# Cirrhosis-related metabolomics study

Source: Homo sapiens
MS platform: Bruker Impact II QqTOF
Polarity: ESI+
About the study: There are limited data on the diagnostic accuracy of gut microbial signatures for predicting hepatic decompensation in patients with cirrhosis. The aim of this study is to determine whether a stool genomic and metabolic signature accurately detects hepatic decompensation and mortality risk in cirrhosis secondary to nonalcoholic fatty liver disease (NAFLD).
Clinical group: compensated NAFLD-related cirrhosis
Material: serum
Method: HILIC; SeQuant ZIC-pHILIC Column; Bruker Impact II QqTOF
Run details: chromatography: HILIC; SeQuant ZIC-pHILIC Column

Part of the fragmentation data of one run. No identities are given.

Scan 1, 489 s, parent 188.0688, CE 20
84.0447   1.00
76.0395   0.13
99.0560   0.05
85.0480   0.04
169.0603   0.02

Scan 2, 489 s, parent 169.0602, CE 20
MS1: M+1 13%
99.0561   1.00

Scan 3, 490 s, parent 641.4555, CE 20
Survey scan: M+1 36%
524.3720   1.00
641.4550   0.46
525.3721   0.31
522.3553   0.31
639.4337   0.19

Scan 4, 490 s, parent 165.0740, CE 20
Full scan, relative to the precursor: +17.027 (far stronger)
120.0807   1.00

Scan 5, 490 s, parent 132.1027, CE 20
132.1012   1.00
73.0651   0.57

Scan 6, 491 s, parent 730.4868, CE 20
118.0863   1.00
613.4208   0.31
184.0718   0.29
496.3368   0.19

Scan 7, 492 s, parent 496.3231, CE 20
184.0721   1.00
104.1074   0.85
478.3297   0.08
105.1110   0.05
86.0967   0.05
185.0754   0.05
479.3335   0.02
258.1110   0.02
313.2756   0.02

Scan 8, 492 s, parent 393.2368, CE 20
155.0086   1.00

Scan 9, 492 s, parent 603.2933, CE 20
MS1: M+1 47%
603.2905   1.00
427.2609   0.25

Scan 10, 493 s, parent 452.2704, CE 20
337.2745   1.00
155.0095   0.82
339.2887   0.59
417.2400   0.51
419.2575   0.46
263.2365   0.42
173.0199   0.32
98.9848   0.25
338.2776   0.23
418.2445   0.18
81.0706   0.15
265.2513   0.15
95.0854   0.13
420.2552   0.12
245.2265   0.12
340.2942   0.11
341.3047   0.09
109.1029   0.09
264.2433   0.09

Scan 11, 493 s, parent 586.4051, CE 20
235.1639   1.00

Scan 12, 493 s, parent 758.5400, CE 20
184.0726   1.00

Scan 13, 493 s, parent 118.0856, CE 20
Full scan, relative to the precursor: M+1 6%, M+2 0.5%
118.0861   1.00

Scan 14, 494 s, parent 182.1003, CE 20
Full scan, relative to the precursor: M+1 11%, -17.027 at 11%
69.0338   1.00

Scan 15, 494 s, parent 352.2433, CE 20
118.0864   1.00
235.1651   0.30
187.0705   0.22
119.0897   0.08
84.0452   0.06
236.1673   0.04

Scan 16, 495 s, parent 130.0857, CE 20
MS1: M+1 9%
84.0811   1.00
130.0851   0.10

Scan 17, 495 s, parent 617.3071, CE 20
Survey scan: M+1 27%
617.3065   1.00
441.2788   0.13

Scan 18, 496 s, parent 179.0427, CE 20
69.0336   1.00
119.0896   0.85

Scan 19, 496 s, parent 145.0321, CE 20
98.0968   1.00

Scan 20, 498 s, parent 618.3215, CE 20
618.3156   1.00
441.2769   0.66

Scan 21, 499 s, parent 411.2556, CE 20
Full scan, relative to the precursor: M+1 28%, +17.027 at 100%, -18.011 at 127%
393.2431   1.00

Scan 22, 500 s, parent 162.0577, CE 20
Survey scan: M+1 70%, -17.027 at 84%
73.0109   1.00

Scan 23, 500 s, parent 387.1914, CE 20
130.0857   1.00

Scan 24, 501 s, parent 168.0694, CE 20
120.0805   1.00

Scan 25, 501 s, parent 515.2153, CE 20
258.1097   1.00

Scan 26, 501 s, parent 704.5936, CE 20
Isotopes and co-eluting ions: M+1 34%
184.0724   1.00
702.5619   0.08
185.0769   0.06

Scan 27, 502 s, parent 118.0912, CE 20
72.0808   1.00

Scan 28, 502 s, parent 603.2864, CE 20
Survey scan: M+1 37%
603.2917   1.00
427.2581   0.26

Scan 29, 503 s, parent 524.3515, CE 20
184.0723   1.00
104.1074   0.99
522.3549   0.26
506.3638   0.10
185.0761   0.06
105.1109   0.05
86.0963   0.04
507.3669   0.03
258.1101   0.02
124.9992   0.02

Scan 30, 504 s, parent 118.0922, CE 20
72.0809   1.00

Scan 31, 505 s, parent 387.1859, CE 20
130.0852   1.00

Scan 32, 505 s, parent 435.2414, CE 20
337.2761   1.00
155.0084   0.87
263.2345   0.69

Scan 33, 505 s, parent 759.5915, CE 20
184.0724   1.00

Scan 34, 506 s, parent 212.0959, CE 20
212.0941   1.00

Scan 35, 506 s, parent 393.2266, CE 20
155.0089   1.00

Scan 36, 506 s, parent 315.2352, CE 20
84.0809   1.00

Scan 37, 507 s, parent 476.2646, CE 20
287.2381   1.00
98.9848   0.87
173.0210   0.77
361.2752   0.71
363.2905   0.56
269.2264   0.45
155.0085   0.44
441.2417   0.41

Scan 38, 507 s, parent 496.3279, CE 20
184.0723   1.00
104.1076   0.89
478.3295   0.10
185.0756   0.06
86.0967   0.05
105.1106   0.04
313.2748   0.03
479.3338   0.03
258.1106   0.02

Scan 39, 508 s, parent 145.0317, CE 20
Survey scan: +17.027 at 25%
86.0605   1.00
121.9652   0.89

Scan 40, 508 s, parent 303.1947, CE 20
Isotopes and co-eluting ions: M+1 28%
70.0651   1.00
303.1931   0.76

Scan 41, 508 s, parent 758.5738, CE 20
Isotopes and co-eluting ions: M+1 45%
758.5685   1.00
184.0714   0.84

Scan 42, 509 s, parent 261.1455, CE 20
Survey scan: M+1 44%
86.0966   1.00
84.0444   0.77
132.1005   0.62
85.0476   0.34

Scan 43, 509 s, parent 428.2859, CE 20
393.2403   1.00
313.2737   0.96
155.0089   0.54
394.2441   0.21
314.2772   0.21
173.0199   0.16
98.9842   0.11
239.2357   0.11
95.0858   0.09
83.0863   0.09
71.0866   0.08
391.2231   0.07

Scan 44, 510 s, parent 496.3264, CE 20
184.0723   1.00
104.1075   0.93
478.3316   0.10
185.0756   0.06
105.1111   0.05
86.0971   0.05
313.2746   0.03
479.3327   0.03
258.1081   0.03
124.9990   0.02

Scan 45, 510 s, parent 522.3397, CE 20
184.0723   1.00
104.1076   0.94
520.3430   0.11
506.3620   0.08
105.1105   0.06
185.0759   0.06
86.0965   0.05
258.1095   0.05
507.3661   0.02

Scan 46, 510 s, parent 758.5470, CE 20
184.0727   1.00

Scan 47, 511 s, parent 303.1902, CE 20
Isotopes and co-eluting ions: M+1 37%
70.0655   1.00
303.1904   0.62
116.0709   0.18

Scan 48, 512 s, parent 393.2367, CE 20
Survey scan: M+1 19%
155.0096   1.00

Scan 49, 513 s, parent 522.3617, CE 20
184.0721   1.00
104.1074   0.89
522.3541   0.41
520.3419   0.10
506.3602   0.09
86.0969   0.05
105.1106   0.05
185.0760   0.03
258.1093   0.03
504.3494   0.02
341.3057   0.02

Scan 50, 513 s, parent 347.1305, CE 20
347.1240   1.00

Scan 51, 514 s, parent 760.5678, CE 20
184.0723   1.00
758.5693   0.85
185.0745   0.09
